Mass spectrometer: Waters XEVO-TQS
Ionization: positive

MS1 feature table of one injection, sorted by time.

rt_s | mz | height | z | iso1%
533 | 455.565 | 7.1e7 | - | -
533 | 454.925 | 6.9e7 | - | -
533 | 832.774 | 5.1e7 | - | -
533 | 573.623 | 4.3e7 | - | -
535 | 455.245 | 8.8e7 | - | -
535 | 455.373 | 8.7e7 | - | -
535 | 455.309 | 8.5e7 | - | -
535 | 455.501 | 7.7e7 | - | -
535 | 454.989 | 7.4e7 | - | -
535 | 628.425 | 6.2e7 | - | -
535 | 672.023 | 6.0e7 | - | -
535 | 656.018 | 5.7e7 | - | -
535 | 656.146 | 5.6e7 | - | -
535 | 499.294 | 4.8e7 | - | -
535 | 543.213 | 4.6e7 | - | -
535 | 654.994 | 4.6e7 | - | -
535 | 655.122 | 4.3e7 | - | -
535 | 455.757 | 4.3e7 | - | -
537 | 455.437 | 8.7e7 | - | -
537 | 455.053 | 8.3e7 | - | -
537 | 253.876 | 7.3e7 | - | -
537 | 253.684 | 6.7e7 | - | -
537 | 455.629 | 6.4e7 | - | -
537 | 454.861 | 6.4e7 | - | -
537 | 254.197 | 6.0e7 | - | -
537 | 700.512 | 5.9e7 | - | -
537 | 628.105 | 5.9e7 | - | -
537 | 115.814 | 5.7e7 | - | -
537 | 715.940 | 5.7e7 | - | -
537 | 253.620 | 5.5e7 | - | -
537 | 700.576 | 5.5e7 | - | -
537 | 700.127 | 5.5e7 | - | -
537 | 788.537 | 5.4e7 | - | -
537 | 744.493 | 5.4e7 | - | -
537 | 628.617 | 5.4e7 | - | -
537 | 116.070 | 5.3e7 | - | -
537 | 363.368 | 5.3e7 | - | -
537 | 788.281 | 5.3e7 | - | -
537 | 455.693 | 5.2e7 | - | -
537 | 788.345 | 5.2e7 | - | -
537 | 776.246 | 5.2e7 | - | -
537 | 700.063 | 4.9e7 | - | -
537 | 820.226 | 4.9e7 | - | -
537 | 820.162 | 4.8e7 | - | -
537 | 788.153 | 4.8e7 | - | -
537 | 820.546 | 4.8e7 | - | -
537 | 454.797 | 4.8e7 | - | -
537 | 761.201 | 4.7e7 | - | -
537 | 499.230 | 4.7e7 | - | -
537 | 805.182 | 4.7e7 | - | -
537 | 788.601 | 4.7e7 | - | -
537 | 716.772 | 4.6e7 | - | -
537 | 848.842 | 4.6e7 | - | -
537 | 804.926 | 4.5e7 | - | -
537 | 761.393 | 4.5e7 | - | -
537 | 849.098 | 4.5e7 | - | -
537 | 820.610 | 4.5e7 | - | -
537 | 584.315 | 4.4e7 | - | -
537 | 761.009 | 4.4e7 | - | -
537 | 700.640 | 4.4e7 | - | -
537 | 672.727 | 4.4e7 | - | -
537 | 788.089 | 4.3e7 | - | -
537 | 595.391 | 4.3e7 | - | -
537 | 761.265 | 4.3e7 | - | -
537 | 820.098 | 4.2e7 | - | -
537 | 788.665 | 4.2e7 | - | -
537 | 584.059 | 4.2e7 | - | -
537 | 761.457 | 4.0e7 | - | -
537 | 761.522 | 3.9e7 | - | -
539 | 69.384 | 9.6e7 | - | -
539 | 628.233 | 6.6e7 | - | -
539 | 628.297 | 6.4e7 | - | -
539 | 628.169 | 6.4e7 | - | -
539 | 628.041 | 5.8e7 | - | -
539 | 804.670 | 5.7e7 | - | -
539 | 716.644 | 5.7e7 | - | -
539 | 848.010 | 5.7e7 | - | -
539 | 759.921 | 5.4e7 | - | -
539 | 820.354 | 5.3e7 | - | -
539 | 788.217 | 5.2e7 | - | -
539 | 820.418 | 5.1e7 | - | -
539 | 744.236 | 5.1e7 | - | -
539 | 820.482 | 5.0e7 | - | -
539 | 744.172 | 4.8e7 | - | -
539 | 820.290 | 4.8e7 | - | -
539 | 776.438 | 4.8e7 | - | -
539 | 849.290 | 4.7e7 | - | -
539 | 776.310 | 4.7e7 | - | -
539 | 655.058 | 4.6e7 | - | -
539 | 761.137 | 4.5e7 | - | -
539 | 654.738 | 4.4e7 | - | -
539 | 744.044 | 4.2e7 | - | -
539 | 776.054 | 4.1e7 | - | -
539 | 820.034 | 4.1e7 | - | -
539 | 776.118 | 4.1e7 | - | -
539 | 655.186 | 3.9e7 | - | -
541 | 628.553 | 5.7e7 | - | -
541 | 627.977 | 5.6e7 | - | -
541 | 116.006 | 5.4e7 | - | -
541 | 744.300 | 5.3e7 | - | -
541 | 115.942 | 5.1e7 | - | -
541 | 115.878 | 4.9e7 | - | -
541 | 628.681 | 4.8e7 | - | -
541 | 760.753 | 4.7e7 | - | -
541 | 805.118 | 4.6e7 | - | -
541 | 761.073 | 4.6e7 | - | -
541 | 805.374 | 4.5e7 | - | -
541 | 671.895 | 4.5e7 | - | -
541 | 849.418 | 4.4e7 | - | -
541 | 760.881 | 4.3e7 | - | -
541 | 761.329 | 4.3e7 | - | -
541 | 776.502 | 4.3e7 | - | -
541 | 805.502 | 4.1e7 | - | -
541 | 655.890 | 3.8e7 | - | -
543 | 848.714 | 5.4e7 | - | -
543 | 760.689 | 5.4e7 | - | -
543 | 116.135 | 5.0e7 | - | -
543 | 744.557 | 4.8e7 | - | -
543 | 805.246 | 4.8e7 | - | -
543 | 744.108 | 4.7e7 | - | -
543 | 848.778 | 4.6e7 | - | -
543 | 849.354 | 4.6e7 | - | -
543 | 717.220 | 4.6e7 | - | -
543 | 804.798 | 4.5e7 | - | -
543 | 805.310 | 4.5e7 | - | -
543 | 584.379 | 4.5e7 | - | -
543 | 776.374 | 4.4e7 | - | -
543 | 699.999 | 4.3e7 | - | -
543 | 805.438 | 4.2e7 | - | -
543 | 847.946 | 3.9e7 | - | -
545 | 663.380 | 8.0e7 | - | -
545 | 663.252 | 7.7e7 | - | -
545 | 656.978 | 5.5e7 | - | -
545 | 788.409 | 5.0e7 | - | -
545 | 716.708 | 5.0e7 | - | -
545 | 664.469 | 5.0e7 | - | -
545 | 732.201 | 4.9e7 | - | -
545 | 521.253 | 4.9e7 | - | -
545 | 657.234 | 4.9e7 | - | -
545 | 664.405 | 4.9e7 | - | -
545 | 682.074 | 4.7e7 | - | -
545 | 732.137 | 4.7e7 | - | -
545 | 732.265 | 4.6e7 | - | -
545 | 551.536 | 4.4e7 | - | -
545 | 700.704 | 4.3e7 | - | -
545 | 732.393 | 4.3e7 | - | -
545 | 805.566 | 4.1e7 | - | -
545 | 732.073 | 4.0e7 | - | -
545 | 612.228 | 3.9e7 | - | -
545 | 657.426 | 3.7e7 | - | -
548 | 679.961 | 8.5e7 | - | -
548 | 759.985 | 6.8e7 | - | -
548 | 681.946 | 6.7e7 | - | -
548 | 672.535 | 6.5e7 | - | -
548 | 253.748 | 6.5e7 | - | -
548 | 656.914 | 6.1e7 | - | -
548 | 656.210 | 6.0e7 | - | -
548 | 803.966 | 5.7e7 | - | -
548 | 682.010 | 5.2e7 | - | -
548 | 672.663 | 5.1e7 | - | -
548 | 655.954 | 4.9e7 | - | -
548 | 682.138 | 4.9e7 | - | -
548 | 657.298 | 4.4e7 | - | -
548 | 497.629 | 4.4e7 | - | -
548 | 766.515 | 4.1e7 | - | -
548 | 682.266 | 4.1e7 | - | -
548 | 732.521 | 4.0e7 | - | -
548 | 732.329 | 4.0e7 | - | -
548 | 497.693 | 4.0e7 | - | -
548 | 499.101 | 3.9e7 | - | -
548 | 587.516 | 3.5e7 | - | -
550 | 700.191 | 5.8e7 | - | -
550 | 671.959 | 5.6e7 | - | -
550 | 656.082 | 5.5e7 | - | -
550 | 499.550 | 5.0e7 | - | -
550 | 499.422 | 5.0e7 | - | -
550 | 766.579 | 4.8e7 | - | -
550 | 543.277 | 4.8e7 | - | -
550 | 573.367 | 4.7e7 | - | -
550 | 551.472 | 4.3e7 | - | -
550 | 551.600 | 4.2e7 | - | -
550 | 760.817 | 4.2e7 | - | -
550 | 543.149 | 4.1e7 | - | -
550 | 499.614 | 4.1e7 | - | -
550 | 612.164 | 3.8e7 | - | -
550 | 595.647 | 3.8e7 | - | -
552 | 521.445 | 6.1e7 | - | -
552 | 543.469 | 6.1e7 | - | -
552 | 521.381 | 6.0e7 | - | -
552 | 521.510 | 6.0e7 | - | -
552 | 543.405 | 5.7e7 | - | -
552 | 543.341 | 5.6e7 | - | -
552 | 700.384 | 5.5e7 | - | -
552 | 543.597 | 5.3e7 | - | -
552 | 788.473 | 5.2e7 | - | -
552 | 521.189 | 5.2e7 | - | -
552 | 499.486 | 5.1e7 | - | -
552 | 543.533 | 5.1e7 | - | -
552 | 521.574 | 4.9e7 | - | -
552 | 543.725 | 4.7e7 | - | -
552 | 543.661 | 4.6e7 | - | -
552 | 513.379 | 4.3e7 | - | -
552 | 513.507 | 4.2e7 | - | -
552 | 551.344 | 4.2e7 | - | -
552 | 491.355 | 4.0e7 | - | -
552 | 565.749 | 3.8e7 | - | -
552 | 491.547 | 3.7e7 | - | -
554 | 182.350 | 1.1e8 | - | -
554 | 182.414 | 1.1e8 | - | -
554 | 147.386 | 1.0e8 | - | -
554 | 145.465 | 7.8e7 | - | -
554 | 521.318 | 5.2e7 | - | -
554 | 491.483 | 3.8e7 | - | -
556 | 278.721 | 8.2e7 | - | -
556 | 279.041 | 8.1e7 | - | -
556 | 278.849 | 7.9e7 | - | -
556 | 278.977 | 7.6e7 | - | -
556 | 279.105 | 7.5e7 | - | -
556 | 278.913 | 7.4e7 | - | -
556 | 278.785 | 7.4e7 | - | -
556 | 279.169 | 7.3e7 | - | -
556 | 278.593 | 7.3e7 | - | -
556 | 278.657 | 6.8e7 | - | -
556 | 279.233 | 6.7e7 | - | -
556 | 279.297 | 5.9e7 | - | -
556 | 278.529 | 5.9e7 | - | -
556 | 279.361 | 5.3e7 | - | -
556 | 424.065 | 4.7e7 | - | -
556 | 421.760 | 4.5e7 | - | -
556 | 421.952 | 4.4e7 | - | -
556 | 421.824 | 4.3e7 | - | -
556 | 423.809 | 4.3e7 | - | -
556 | 422.080 | 3.8e7 | - | -
556 | 423.425 | 3.7e7 | - | -
556 | 421.568 | 3.4e7 | - | -
562 | 141.750 | 1.1e8 | - | -
562 | 141.814 | 1.1e8 | - | -
562 | 142.070 | 1.1e8 | - | -
562 | 141.942 | 1.0e8 | - | -
562 | 125.869 | 7.8e7 | - | -
562 | 183.246 | 7.2e7 | - | -
562 | 182.670 | 7.1e7 | - | -
562 | 182.606 | 6.7e7 | - | -
562 | 182.542 | 6.3e7 | - | -
562 | 113.829 | 4.5e7 | - | -
562 | 114.021 | 4.2e7 | - | -
562 | 114.085 | 4.2e7 | - | -
562 | 113.893 | 4.2e7 | - | -
562 | 114.149 | 3.9e7 | - | -
562 | 114.213 | 3.9e7 | - | -
562 | 113.957 | 3.8e7 | - | -
562 | 113.701 | 3.7e7 | - | -
562 | 113.765 | 3.4e7 | - | -
562 | 113.637 | 3.3e7 | - | -
562 | 113.573 | 3.2e7 | - | -
562 | 183.375 | 3.1e7 | - | -
562 | 154.814 | 3.0e7 | - | -
562 | 139.957 | 2.9e7 | - | -
562 | 113.509 | 2.8e7 | - | -
562 | 114.277 | 2.2e7 | - | -
562 | 113.445 | 2.1e7 | - | -
562 | 103.454 | 2.0e7 | - | -
562 | 103.519 | 1.9e7 | - | -
562 | 106.016 | 1.7e7 | - | -
562 | 105.888 | 1.7e7 | - | -
562 | 148.154 | 1.5e7 | - | -
562 | 105.952 | 1.5e7 | - | -
562 | 105.824 | 1.4e7 | - | -
562 | 106.144 | 1.4e7 | - | -
562 | 104.287 | 1.4e7 | - | -
562 | 148.090 | 1.4e7 | - | -
562 | 147.962 | 1.3e7 | - | -
568 | 236.075 | 8.5e6 | - | -
568 | 177.803 | 5.4e6 | - | -
570 | 235.819 | 7.8e6 | - | -
570 | 224.037 | 7.6e6 | - | -
570 | 236.203 | 6.6e6 | - | -
570 | 227.110 | 4.6e6 | - | -
570 | 223.333 | 2.5e6 | - | -
572 | 226.982 | 3.7e6 | - | -
572 | 226.854 | 3.1e6 | - | -
572 | 193.748 | 2.2e6 | - | -
574 | 178.444 | 3.8e6 | - | -
574 | 194.069 | 3.0e6 | - | -
576 | 195.349 | 3.1e6 | - | -
576 | 129.199 | 3.0e6 | - | -
578 | 127.854 | 3.3e6 | - | -
578 | 178.828 | 2.4e6 | - | -
578 | 155.583 | 2.3e6 | - | -
580 | 150.331 | 4.2e6 | - | -
580 | 224.421 | 2.2e6 | - | -
580 | 70.153 | 2.1e6 | - | -
582 | 143.223 | 1.0e7 | - | -
582 | 142.519 | 5.7e6 | - | -
582 | 128.238 | 3.3e6 | - | -
582 | 121.962 | 3.1e6 | - | -
582 | 179.725 | 2.8e6 | - | -
582 | 158.144 | 2.7e6 | - | -
582 | 157.760 | 2.6e6 | - | -
582 | 179.853 | 2.3e6 | - | -
582 | 198.999 | 2.2e6 | - | -
584 | 142.647 | 9.4e6 | - | -
584 | 86.612 | 5.0e6 | - | -
584 | 127.726 | 4.6e6 | - | -
584 | 69.640 | 3.8e6 | - | -
584 | 101.469 | 3.6e6 | - | -
584 | 180.237 | 2.7e6 | - | -
584 | 157.696 | 1.9e6 | - | -
586 | 130.608 | 1.7e7 | - | -
586 | 130.992 | 1.6e7 | - | -
586 | 130.672 | 1.6e7 | - | -
586 | 130.736 | 1.6e7 | - | -
586 | 130.864 | 1.3e7 | - | -
586 | 131.312 | 1.3e7 | - | -
586 | 86.548 | 4.2e6 | - | -
586 | 139.125 | 2.4e6 | - | -
586 | 158.080 | 2.3e6 | - | -
588 | 111.203 | 1.1e7 | - | -
588 | 110.883 | 1.0e7 | - | -
588 | 112.932 | 5.7e6 | - | -
588 | 113.189 | 5.5e6 | - | -
588 | 86.868 | 5.3e6 | - | -
588 | 127.918 | 4.5e6 | - | -
588 | 113.125 | 4.1e6 | - | -
588 | 112.676 | 3.8e6 | - | -
588 | 170.631 | 2.8e6 | - | -
588 | 119.272 | 2.1e6 | - | -
588 | 142.135 | 2.0e6 | - | -
